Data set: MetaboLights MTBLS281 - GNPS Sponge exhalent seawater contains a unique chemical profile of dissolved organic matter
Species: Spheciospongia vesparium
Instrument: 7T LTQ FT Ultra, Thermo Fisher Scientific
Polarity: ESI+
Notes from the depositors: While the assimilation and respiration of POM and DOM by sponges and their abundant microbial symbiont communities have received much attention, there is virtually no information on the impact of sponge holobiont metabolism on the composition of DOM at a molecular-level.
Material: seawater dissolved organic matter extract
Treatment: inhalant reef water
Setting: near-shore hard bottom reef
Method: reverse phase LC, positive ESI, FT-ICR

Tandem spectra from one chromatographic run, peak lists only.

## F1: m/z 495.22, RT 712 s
295.2898 (24), 370.9829 (34), 403.1198 (34), 413.3152 (45), 415.3002 (21), 419.2627 (28), 422.3089 (27), 423.0730 (33), 431.2211 (110), 433.4016 (25), 434.1212 (29), 435.1762 (49), 441.2540 (88), 447.1663 (20), 449.1271 (94), 451.0700 (120), 452.1150 (38), 459.1381 (182), 460.0428 (37), 463.2735 (51), 464.2561 (21), 467.0098 (35), 468.1439 (20), 476.2300 (31), 477.1726 (999), 478.1070 (212), 485.8489 (38)

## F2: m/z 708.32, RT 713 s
314.1103 (28), 359.1483 (44), 389.3256 (31), 446.2463 (27), 489.8728 (35), 509.2569 (40), 514.3246 (26), 562.5436 (26), 593.9479 (27), 609.6248 (31), 626.0455 (26), 643.2109 (28), 648.4536 (25), 650.6096 (27), 654.2648 (81), 662.0882 (32), 663.2674 (28), 664.2075 (142), 665.6348 (27), 670.7763 (38), 672.1223 (117), 673.2314 (64), 676.0713 (61), 677.2966 (33), 690.1492 (999), 691.1226 (124), 694.0760 (32), 699.0976 (52)

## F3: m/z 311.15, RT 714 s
247.1269 (34), 251.0464 (51), 256.9527 (26), 265.0568 (244), 267.1170 (42), 275.0873 (109), 283.0907 (52), 293.0639 (999), 293.9506 (86)

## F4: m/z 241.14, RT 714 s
123.1001 (20), 155.1252 (21), 177.1932 (29), 179.0218 (23), 181.0375 (129), 183.0350 (40), 185.1586 (26), 195.0342 (165), 197.0524 (59), 199.0742 (60), 204.9360 (62), 209.1137 (23), 213.1355 (129), 223.0144 (999)

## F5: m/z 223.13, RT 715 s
120.9925 (26), 135.1232 (22), 136.9842 (35), 138.9760 (53), 148.9151 (46), 159.0869 (74), 162.9884 (109), 165.0454 (67), 167.0034 (26), 177.0452 (216), 177.9950 (27), 179.0917 (76), 180.1253 (30), 181.0098 (115), 187.1282 (45), 191.0721 (28), 194.9929 (88), 203.9994 (47), 205.0532 (999), 205.9584 (34), 208.1344 (24)

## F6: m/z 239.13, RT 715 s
133.0213 (20), 137.0463 (53), 147.1113 (24), 151.1100 (29), 153.0412 (26), 161.0684 (36), 164.9384 (35), 174.9775 (37), 176.9801 (73), 178.9418 (64), 181.0940 (32), 182.9806 (28), 193.0098 (153), 195.0767 (80), 197.0938 (65), 203.1905 (67), 207.1243 (22), 211.0337 (101), 220.9900 (999), 222.1354 (62), 224.1488 (23)

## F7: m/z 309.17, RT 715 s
116.9538 (64), 174.9615 (96), 193.1048 (20), 219.2053 (35), 221.1633 (33), 231.0633 (43), 233.2095 (32), 235.1552 (38), 245.0618 (66), 247.1015 (71), 248.1100 (32), 249.1011 (61), 255.0668 (24), 262.1942 (162), 263.0978 (259), 264.0636 (45), 265.2563 (61), 267.1559 (21), 273.0616 (156), 276.9246 (30), 281.0464 (75), 290.1376 (92), 291.0161 (999), 291.9819 (75)

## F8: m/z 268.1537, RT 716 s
194.0484 (27), 196.0721 (30), 206.0507 (101), 208.1313 (68), 209.1849 (28), 212.1705 (33), 222.0556 (166), 223.1522 (46), 224.1286 (66), 226.0362 (49), 231.8832 (71), 233.1362 (26), 236.1835 (34), 240.1644 (96), 250.0779 (999), 251.0363 (149)

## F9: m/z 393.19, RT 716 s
263.2310 (23), 287.1693 (20), 292.9813 (21), 295.2383 (25), 303.0684 (23), 315.2522 (25), 329.1080 (62), 331.0984 (42), 333.2080 (59), 339.1105 (33), 347.0658 (175), 348.0511 (22), 349.1306 (57), 350.1811 (21), 357.0935 (184), 360.9358 (39), 362.9479 (33), 365.2764 (28), 375.1330 (999), 376.2097 (114)

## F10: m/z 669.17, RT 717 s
329.2751 (42), 383.9158 (36), 529.2005 (39), 541.9514 (46), 553.2026 (34), 571.3784 (42), 578.9907 (31), 588.0778 (29), 589.1747 (30), 591.2053 (33), 605.0464 (89), 605.8287 (61), 606.4260 (43), 607.2314 (75), 608.3672 (27), 614.1450 (27), 620.5215 (29), 622.8586 (44), 623.4327 (35), 624.2194 (136), 625.3024 (176), 632.3588 (120), 633.3109 (249), 634.2314 (38), 638.3071 (86), 650.3140 (451), 651.1494 (999), 652.2590 (111)

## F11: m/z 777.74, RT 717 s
532.2755 (65), 649.2228 (66), 679.3738 (54), 689.3798 (71), 697.3171 (50), 697.8606 (47), 705.3856 (51), 706.4380 (42), 710.6797 (51), 715.3422 (103), 716.2465 (49), 717.6503 (91), 719.0662 (56), 724.2371 (76), 731.3095 (75), 732.0612 (83), 733.1280 (88), 733.9688 (145), 738.2487 (41), 739.1476 (45), 741.0816 (250), 742.1248 (112), 745.1581 (65), 746.8264 (79), 749.0516 (52), 759.1374 (999), 760.0960 (614), 768.2503 (53)

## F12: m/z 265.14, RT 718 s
137.0448 (22), 176.9767 (31), 180.9719 (24), 187.0244 (34), 191.1272 (34), 193.0488 (107), 195.1391 (47), 201.2142 (43), 203.2153 (26), 205.0512 (87), 207.0557 (84), 209.1362 (39), 219.0849 (153), 220.1113 (26), 221.0417 (63), 223.0154 (69), 229.0844 (107), 233.0442 (34), 235.1684 (23), 237.0848 (98), 247.1196 (999), 248.0197 (63)

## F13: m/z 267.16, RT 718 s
184.9481 (27), 189.1642 (36), 191.1462 (22), 203.0779 (55), 205.1246 (32), 207.1423 (70), 209.1399 (91), 211.0959 (36), 221.0495 (189), 222.9748 (65), 225.0642 (74), 231.0025 (170), 234.9967 (32), 239.1276 (85), 249.0624 (999), 250.1574 (75)

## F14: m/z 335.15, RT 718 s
194.0986 (46), 253.1390 (20), 257.0814 (24), 263.2282 (21), 271.0444 (60), 273.1448 (63), 274.1426 (84), 275.1367 (52), 281.1481 (23), 289.0660 (121), 290.0834 (27), 291.1150 (61), 293.1969 (24), 299.1170 (141), 303.1806 (26), 307.1299 (40), 316.1691 (92), 317.0742 (999), 318.1244 (54)

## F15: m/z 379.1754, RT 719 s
301.2343 (34), 315.1331 (64), 317.1004 (36), 319.1187 (55), 325.1073 (31), 333.0530 (138), 334.1313 (60), 335.1177 (43), 343.1256 (172), 347.1750 (24), 351.1753 (35), 360.1903 (102), 361.0960 (999), 362.1347 (77)

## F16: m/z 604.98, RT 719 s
404.3934 (29), 473.1889 (28), 503.2741 (32), 512.9518 (29), 532.0448 (41), 533.3772 (30), 541.4152 (35), 542.1194 (28), 543.1643 (55), 545.1979 (43), 550.1891 (43), 551.3477 (100), 557.2686 (30), 559.0570 (64), 560.1590 (194), 561.0771 (156), 561.5795 (40), 568.1505 (161), 569.2134 (242), 572.0692 (40), 573.1812 (35), 577.2809 (32), 585.6213 (76), 586.2250 (695), 587.1656 (999), 588.0564 (134), 595.1031 (35), 595.7106 (33)

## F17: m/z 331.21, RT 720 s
229.1625 (22), 233.1715 (23), 239.0789 (26), 243.1379 (25), 253.0705 (23), 257.1572 (33), 267.1225 (24), 268.0891 (27), 271.0657 (58), 273.1298 (42), 275.2054 (21), 285.0514 (128), 286.0737 (29), 287.0515 (51), 289.0936 (28), 295.2053 (134), 300.1509 (21), 301.1052 (25), 303.1354 (70), 313.0731 (999), 314.1847 (99), 321.9675 (20)

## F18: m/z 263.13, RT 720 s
149.9956 (20), 176.0637 (37), 179.0746 (21), 185.1917 (24), 189.1359 (30), 191.0795 (21), 201.0768 (36), 203.1137 (70), 205.0231 (50), 206.8928 (29), 217.1103 (150), 218.0695 (22), 219.0878 (61), 220.0800 (37), 220.9568 (63), 226.9859 (98), 231.0773 (21), 235.0034 (113), 244.1537 (42), 245.1224 (999), 245.9918 (120)

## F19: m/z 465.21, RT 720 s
219.1901 (22), 319.1500 (23), 355.3127 (22), 375.3374 (24), 377.2984 (45), 383.1191 (22), 387.2106 (21), 393.0927 (51), 401.1787 (78), 402.2041 (23), 403.1423 (56), 404.2150 (24), 405.1320 (74), 406.1659 (21), 411.3939 (36), 418.2375 (22), 419.1417 (146), 420.2728 (57), 421.2346 (89), 422.2293 (34), 428.1730 (75), 429.0786 (241), 430.2867 (31), 446.2478 (303), 447.0821 (999), 448.0841 (178), 456.0953 (27)

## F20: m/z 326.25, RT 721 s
198.1130 (22), 216.1550 (22), 247.2560 (38), 255.0383 (24), 262.1975 (30), 263.0507 (29), 264.1703 (51), 266.1404 (54), 267.1029 (23), 268.0480 (21), 270.2613 (59), 278.1901 (34), 280.1401 (128), 281.0536 (133), 282.0421 (111), 283.0342 (67), 290.0973 (72), 291.1519 (146), 294.1333 (34), 298.1381 (49), 308.0957 (999), 309.0685 (595)

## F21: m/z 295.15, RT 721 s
189.1823 (23), 193.0364 (29), 207.1220 (23), 217.2120 (35), 221.0660 (31), 224.9596 (25), 231.0502 (52), 233.0299 (25), 235.0510 (110), 241.0320 (20), 248.1279 (29), 249.0496 (218), 250.1111 (33), 251.0345 (72), 253.0475 (87), 258.9715 (168), 260.1111 (24), 263.0377 (33), 265.2688 (22), 267.0589 (104), 276.1872 (153), 277.0743 (999), 278.0946 (100)

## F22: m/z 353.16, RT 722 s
270.9745 (54), 275.0437 (24), 278.3008 (96), 279.1244 (67), 281.1586 (23), 289.1673 (77), 291.2303 (43), 293.1332 (66), 299.2722 (41), 306.2211 (27), 307.1010 (175), 308.0769 (70), 309.1053 (50), 310.1750 (29), 311.0175 (22), 317.0059 (178), 321.1269 (27), 322.9300 (22), 325.1850 (36), 334.2766 (152), 335.0130 (999), 336.1239 (144)

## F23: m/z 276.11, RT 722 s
174.0421 (33), 201.0324 (23), 202.1851 (49), 203.0738 (21), 204.1723 (42), 205.2012 (23), 206.1839 (28), 214.1191 (31), 215.1832 (32), 216.1564 (86), 217.1710 (32), 218.0411 (24), 220.0661 (47), 230.0804 (212), 230.9840 (37), 232.1940 (158), 233.0666 (27), 234.1071 (50), 240.0802 (22), 246.1028 (37), 247.2268 (29), 248.0732 (122), 257.2264 (41), 258.1131 (999), 259.0288 (106)

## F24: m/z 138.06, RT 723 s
69.0358 (25), 82.0504 (62), 94.9979 (27), 96.0049 (999), 109.9610 (747), 110.9297 (62), 119.9113 (910), 120.9599 (81)

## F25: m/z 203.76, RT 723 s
121.0615 (25), 125.9170 (326), 130.8721 (34), 133.1091 (80), 133.9876 (20), 137.9892 (37), 143.0519 (43), 144.9174 (52), 146.0556 (23), 147.0968 (44), 157.0161 (98), 158.1420 (74), 158.9149 (52), 160.0016 (331), 160.9802 (285), 162.0960 (103), 167.1853 (42), 167.9497 (167), 171.0779 (23), 175.0235 (292), 176.0768 (174), 184.9254 (383), 186.0178 (999), 187.0488 (75), 187.8987 (33), 188.9789 (37)

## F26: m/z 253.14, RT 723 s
98.9064 (21), 147.0946 (25), 174.9808 (24), 178.9464 (30), 189.0281 (47), 192.9584 (81), 207.0731 (131), 208.0902 (24), 211.1542 (42), 217.0808 (108), 221.0899 (28), 225.0263 (45), 235.0350 (999), 235.9747 (74)

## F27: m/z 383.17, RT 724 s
185.1498 (34), 220.9674 (28), 283.2527 (41), 287.1327 (37), 291.0471 (37), 302.8586 (38), 309.1515 (40), 319.1867 (87), 320.0618 (21), 321.1482 (55), 322.8436 (33), 323.3550 (37), 324.2483 (38), 335.0241 (39), 336.9998 (155), 338.0864 (30), 339.1342 (85), 341.2622 (20), 347.0728 (134), 348.1288 (69), 351.2673 (34), 352.9535 (46), 355.2827 (61), 364.4072 (58), 365.1103 (999), 366.1358 (122)

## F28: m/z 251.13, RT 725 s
163.1390 (28), 175.0135 (44), 177.0223 (27), 187.1745 (36), 189.0005 (48), 191.0121 (85), 193.1477 (21), 195.1226 (27), 203.1171 (21), 205.0276 (192), 207.1228 (72), 208.1665 (24), 209.0492 (69), 215.1152 (95), 219.0219 (27), 222.8901 (90), 233.0306 (999), 234.0149 (48)

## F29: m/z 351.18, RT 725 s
271.2235 (20), 273.0922 (27), 287.1256 (68), 289.2978 (39), 290.1936 (33), 291.1785 (56), 297.1095 (25), 302.9482 (21), 305.0994 (147), 305.9960 (42), 307.0836 (53), 308.2297 (33), 314.2943 (20), 315.1021 (170), 319.1894 (21), 323.1311 (44), 332.1820 (83), 333.1407 (999), 334.1189 (112)

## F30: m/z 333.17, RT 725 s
251.0608 (22), 255.1074 (28), 259.0104 (29), 261.0819 (27), 269.1275 (48), 271.1107 (45), 273.0400 (60), 287.1087 (151), 288.0882 (25), 289.2310 (86), 291.2191 (51), 297.1149 (104), 301.1867 (34), 305.1776 (44), 315.1161 (999), 316.1049 (100)

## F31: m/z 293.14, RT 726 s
191.0996 (32), 201.1987 (26), 205.0242 (86), 215.1827 (31), 219.2653 (31), 229.1654 (46), 231.1231 (35), 233.0345 (100), 235.0492 (23), 237.0852 (29), 247.0841 (257), 248.0112 (55), 249.0481 (57), 250.9865 (119), 257.0334 (72), 261.1612 (31), 263.1515 (22), 265.0842 (89), 274.1856 (86), 275.1113 (999), 276.0448 (87)

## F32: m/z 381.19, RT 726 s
291.2258 (24), 301.1192 (22), 303.2663 (22), 317.0433 (58), 319.0961 (36), 320.9973 (56), 323.1072 (26), 327.1236 (45), 335.1082 (139), 336.1665 (65), 337.1801 (61), 337.9947 (22), 345.1096 (175), 353.1855 (76), 362.3477 (32), 363.0357 (999), 364.1627 (73), 372.8069 (26)

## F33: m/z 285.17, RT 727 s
135.0389 (33), 150.9926 (41), 160.9381 (24), 165.0464 (28), 167.1125 (24), 169.0070 (51), 170.9904 (23), 185.1186 (21), 193.1364 (27), 195.0019 (43), 196.9720 (28), 211.1499 (49), 212.9851 (36), 215.2627 (22), 223.1384 (39), 224.1405 (414), 225.1589 (365), 229.1429 (45), 239.0460 (172), 239.8879 (31), 241.1595 (68), 242.2026 (27), 243.1776 (66), 249.0154 (81), 253.0097 (25), 257.0774 (214), 267.0612 (999), 268.0346 (138)

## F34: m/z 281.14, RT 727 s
164.9458 (20), 175.1252 (31), 203.1718 (51), 207.1687 (37), 217.1155 (74), 219.0395 (33), 221.1431 (101), 221.9255 (20), 235.0731 (157), 236.1927 (34), 237.1131 (67), 239.1612 (67), 245.1788 (110), 249.1963 (21), 253.1692 (92), 262.1160 (23), 263.0789 (999), 264.0580 (210)

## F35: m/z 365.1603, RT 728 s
283.2552 (40), 285.2295 (27), 291.0262 (27), 301.0847 (63), 303.2801 (33), 305.1876 (49), 310.9534 (36), 318.1503 (50), 319.1160 (143), 320.2007 (55), 321.1484 (60), 323.1533 (23), 328.3412 (29), 329.0782 (187), 333.1161 (21), 336.1581 (26), 337.1439 (52), 346.2214 (243), 347.1069 (999), 348.0827 (113)

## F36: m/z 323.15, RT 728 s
215.1642 (23), 223.1557 (20), 235.1020 (22), 237.1344 (26), 249.0999 (42), 259.2076 (83), 261.0386 (46), 263.1607 (49), 265.1421 (26), 269.2006 (29), 277.0941 (131), 278.0679 (37), 279.1548 (41), 281.1645 (28), 287.0202 (163), 291.1294 (22), 295.1849 (47), 305.0599 (999), 306.0385 (74)

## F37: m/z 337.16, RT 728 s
235.1191 (20), 249.1759 (21), 273.1925 (42), 275.0948 (65), 277.0671 (56), 278.9514 (24), 283.1661 (41), 291.0786 (136), 292.0500 (29), 293.1014 (88), 301.0898 (192), 305.0368 (31), 309.1525 (52), 318.1049 (74), 319.0333 (999), 320.0390 (62)

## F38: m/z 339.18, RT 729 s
233.0170 (22), 249.0846 (35), 251.2063 (21), 257.1292 (27), 261.0801 (33), 265.2007 (30), 267.1015 (27), 274.9327 (51), 277.1081 (28), 279.0776 (89), 285.1450 (44), 293.0694 (159), 294.1723 (73), 295.1333 (175), 296.1717 (40), 297.1951 (21), 302.9988 (204), 304.0123 (41), 307.1030 (104), 311.0660 (68), 320.3239 (39), 321.1185 (999), 322.0831 (146)

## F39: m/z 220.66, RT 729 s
125.0132 (31), 126.0279 (36), 135.1539 (30), 138.0968 (30), 147.0061 (91), 148.0728 (36), 150.1082 (34), 160.0342 (81), 161.1152 (178), 161.9665 (48), 163.1569 (73), 164.0128 (41), 164.9416 (93), 173.9974 (107), 175.0217 (354), 176.0764 (110), 177.0796 (93), 178.0498 (139), 179.1144 (253), 185.1689 (31), 189.1199 (52), 191.0466 (49), 192.0455 (212), 193.1666 (325), 202.0455 (974), 203.0348 (999), 204.1073 (55), 206.1794 (50)

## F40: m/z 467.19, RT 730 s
297.0688 (34), 315.1701 (24), 338.1200 (31), 340.2740 (22), 353.0559 (24), 377.3377 (36), 385.2461 (26), 395.1934 (23), 403.1559 (69), 404.0798 (30), 405.0526 (30), 407.1236 (57), 413.0198 (49), 420.1636 (51), 421.0545 (159), 422.2253 (131), 423.3041 (135), 424.2358 (24), 430.2011 (60), 431.0707 (302), 432.1348 (65), 435.1692 (28), 436.2014 (23), 439.1765 (41), 448.3026 (443), 449.0844 (999), 450.1057 (274), 458.5550 (47)

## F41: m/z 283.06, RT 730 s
134.0517 (21), 177.1139 (37), 207.1429 (53), 209.0328 (33), 211.1214 (28), 219.0740 (39), 221.0446 (249), 222.1182 (37), 223.1186 (58), 227.0611 (29), 229.0710 (21), 236.0934 (32), 237.0384 (701), 238.0121 (83), 239.1089 (131), 240.0296 (47), 240.9909 (54), 246.2482 (40), 247.0532 (51), 251.1680 (49), 254.0154 (46), 255.1562 (98), 264.1240 (263), 265.0693 (999), 266.0527 (58)

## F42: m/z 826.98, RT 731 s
411.2459 (42), 448.4700 (48), 502.1806 (50), 563.2092 (44), 621.5552 (71), 628.2067 (42), 654.3696 (54), 667.2159 (95), 722.2579 (59), 746.5274 (65), 750.2707 (48), 755.6539 (42), 766.1111 (67), 768.0821 (39), 772.1268 (44), 774.8675 (55), 778.2042 (39), 779.8542 (76), 782.1656 (282), 782.8893 (98), 786.6429 (71), 790.1805 (120), 790.9693 (145), 792.3049 (42), 808.3534 (999), 809.2705 (579), 817.8617 (51), 818.4696 (46)

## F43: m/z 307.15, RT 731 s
180.0598 (27), 201.0832 (33), 207.0811 (25), 215.0225 (22), 217.0393 (29), 219.1826 (23), 220.2406 (34), 227.0595 (30), 229.1114 (35), 233.1256 (25), 243.0645 (63), 244.9467 (38), 246.9937 (73), 248.2290 (40), 253.1880 (20), 261.0808 (133), 262.1248 (60), 263.0550 (82), 265.2177 (32), 270.0892 (32), 271.1137 (152), 275.0169 (28), 279.0397 (86), 288.1147 (181), 289.0431 (999), 290.1829 (234)

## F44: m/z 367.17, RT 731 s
287.1746 (26), 293.1125 (21), 303.1463 (43), 305.0645 (28), 306.1399 (37), 306.9949 (52), 313.2762 (38), 321.1722 (113), 322.1479 (37), 323.0973 (48), 331.1599 (193), 339.0216 (27), 348.1750 (135), 349.0783 (999), 350.1990 (139)

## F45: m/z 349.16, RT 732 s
257.1218 (26), 269.2010 (29), 285.1976 (68), 287.0521 (47), 289.1335 (38), 295.0316 (34), 302.0817 (22), 303.0279 (188), 304.1252 (72), 305.1082 (92), 307.1217 (22), 312.2173 (31), 313.1203 (154), 316.9805 (32), 321.0549 (50), 330.1935 (86), 331.0984 (999), 332.0907 (67)

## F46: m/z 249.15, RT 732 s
121.0390 (22), 146.9658 (20), 161.0598 (38), 164.9831 (38), 166.9366 (34), 171.0623 (24), 175.0074 (47), 177.0410 (65), 187.1510 (47), 189.0985 (170), 191.1046 (39), 193.0558 (73), 201.0757 (30), 203.0349 (199), 203.9836 (37), 205.0709 (103), 206.0339 (39), 207.0632 (88), 213.0574 (88), 219.0975 (77), 221.0941 (189), 231.0266 (999), 232.1506 (143), 234.1421 (23)

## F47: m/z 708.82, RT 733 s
419.3051 (31), 441.1726 (42), 466.2737 (38), 504.1921 (61), 532.3577 (34), 539.5266 (71), 542.4345 (36), 580.2985 (63), 604.2534 (34), 616.9094 (35), 627.2700 (34), 629.2198 (32), 645.9573 (33), 646.5296 (38), 647.2062 (52), 655.1290 (32), 662.0231 (40), 663.1628 (44), 664.3832 (272), 665.3729 (116), 672.2289 (147), 673.3030 (221), 674.3399 (47), 676.4210 (88), 680.2524 (41), 689.3635 (39), 690.1442 (999), 691.1529 (808)

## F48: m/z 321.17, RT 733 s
211.1406 (21), 215.0735 (25), 247.0616 (21), 249.0810 (20), 257.1029 (75), 259.0803 (35), 261.0303 (79), 265.2046 (21), 275.0110 (166), 275.9506 (30), 277.1393 (52), 279.0465 (31), 285.0703 (146), 286.0590 (21), 288.8635 (23), 293.1447 (68), 303.1068 (999), 304.0996 (73)

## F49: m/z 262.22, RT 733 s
173.0773 (35), 175.1544 (20), 177.0828 (32), 188.1288 (39), 190.1699 (322), 190.9982 (61), 199.0208 (22), 200.8522 (22), 202.1273 (56), 203.2333 (23), 204.1851 (99), 206.1548 (46), 216.0517 (156), 217.1458 (83), 218.1344 (89), 219.1450 (417), 220.1918 (139), 226.0870 (36), 229.9788 (36), 232.0074 (32), 234.1799 (89), 234.9702 (27), 244.0137 (999), 245.0970 (197), 246.9939 (34)

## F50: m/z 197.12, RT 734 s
83.0147 (32), 106.9330 (62), 108.9227 (76), 110.9888 (132), 124.9684 (78), 127.1428 (34), 133.0386 (40), 134.9948 (76), 136.9879 (207), 138.9740 (45), 151.0140 (178), 153.0055 (59), 154.0700 (25), 154.9757 (868), 161.0434 (63), 168.9662 (131), 179.0421 (999), 180.0508 (32)

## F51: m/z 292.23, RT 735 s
204.1396 (26), 230.0776 (23), 231.0884 (28), 232.0127 (64), 232.9710 (24), 234.0405 (25), 236.1283 (29), 246.0241 (175), 246.9592 (38), 248.0954 (75), 249.1388 (40), 250.1839 (50), 256.0965 (47), 257.0741 (27), 260.1233 (37), 264.1764 (101), 265.2207 (21), 274.0594 (999), 275.0209 (111)
